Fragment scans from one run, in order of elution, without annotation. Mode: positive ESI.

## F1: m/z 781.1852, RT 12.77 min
184.074 | 14
215.821 | 2
223.062 | 3
233.170 | 2
267.999 | 3
273.924 | 2
286.003 | 2
289.000 | 2
301.058 | 3
355.072 | 4
360.033 | 2
372.101 | 2
646.470 | 2
721.524 | 2
734.894 | 2
739.027 | 3
741.007 | 3
742.188 | 3
777.101 | 2
778.953 | 2
779.507 | 4
781.187 | 100

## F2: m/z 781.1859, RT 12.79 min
146.981 | 2
184.075 | 12
190.906 | 2
195.000 | 2
223.059 | 3
286.011 | 3
299.058 | 2
309.181 | 2
357.057 | 2
372.099 | 5
429.086 | 3
431.087 | 2
597.508 | 2
601.975 | 2
719.021 | 3
721.486 | 2
725.487 | 2
751.973 | 3
778.637 | 3
779.236 | 2
779.505 | 2
781.187 | 100

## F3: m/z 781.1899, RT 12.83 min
148.038 | 3
184.074 | 30
244.164 | 2
282.052 | 2
285.010 | 4
299.066 | 3
302.992 | 2
349.280 | 2
356.064 | 3
360.058 | 3
361.218 | 2
371.101 | 5
413.754 | 3
445.105 | 4
484.984 | 3
517.792 | 2
530.853 | 2
575.523 | 2
725.827 | 6
735.000 | 2
779.512 | 2
781.187 | 100

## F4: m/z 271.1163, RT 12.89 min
124.090 | 10
231.123 | 14
271.115 | 100

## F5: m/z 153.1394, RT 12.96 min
110.075 | 7
124.084 | 7
153.141 | 100

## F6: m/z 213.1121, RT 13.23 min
128.023 | 10
131.092 | 9
172.096 | 7
173.093 | 16
197.087 | 8
213.111 | 100

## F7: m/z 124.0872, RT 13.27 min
83.058 | 1
124.088 | 100

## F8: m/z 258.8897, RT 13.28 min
90.976 | 100
145.958 | 9
164.920 | 13
171.082 | 10
190.910 | 8
218.996 | 8
235.889 | 5
243.090 | 7
253.907 | 7
257.041 | 8

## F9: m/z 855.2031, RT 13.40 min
224.053 | 4
281.040 | 5
284.828 | 4
286.025 | 4
299.067 | 4
352.907 | 3
371.107 | 3
372.104 | 7
428.879 | 3
447.109 | 3
510.917 | 3
513.801 | 3
520.138 | 3
598.146 | 4
685.572 | 3
724.475 | 3
804.941 | 5
815.015 | 4
819.215 | 3
844.382 | 4
852.617 | 5
855.208 | 100

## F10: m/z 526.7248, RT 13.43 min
158.964 | 10
163.000 | 12
190.901 | 100
191.898 | 9
204.914 | 10
226.949 | 21
252.875 | 11
309.217 | 15
311.294 | 6
320.864 | 9
396.252 | 16
411.814 | 12
420.318 | 9
438.906 | 12
459.023 | 11
462.730 | 7
480.892 | 11
523.398 | 8
523.456 | 16
524.117 | 11
524.360 | 11
524.394 | 8

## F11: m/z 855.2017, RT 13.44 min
92.063 | 4
132.986 | 3
173.110 | 6
175.035 | 4
190.901 | 5
285.814 | 4
299.060 | 5
352.809 | 6
355.073 | 7
356.071 | 7
360.001 | 5
371.093 | 5
431.017 | 4
447.119 | 7
523.767 | 6
685.031 | 5
784.491 | 3
811.747 | 3
832.434 | 4
843.001 | 4
851.251 | 5
855.207 | 100

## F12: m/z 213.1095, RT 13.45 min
129.050 | 8
213.112 | 100

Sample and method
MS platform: maXis
Run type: blank
Method: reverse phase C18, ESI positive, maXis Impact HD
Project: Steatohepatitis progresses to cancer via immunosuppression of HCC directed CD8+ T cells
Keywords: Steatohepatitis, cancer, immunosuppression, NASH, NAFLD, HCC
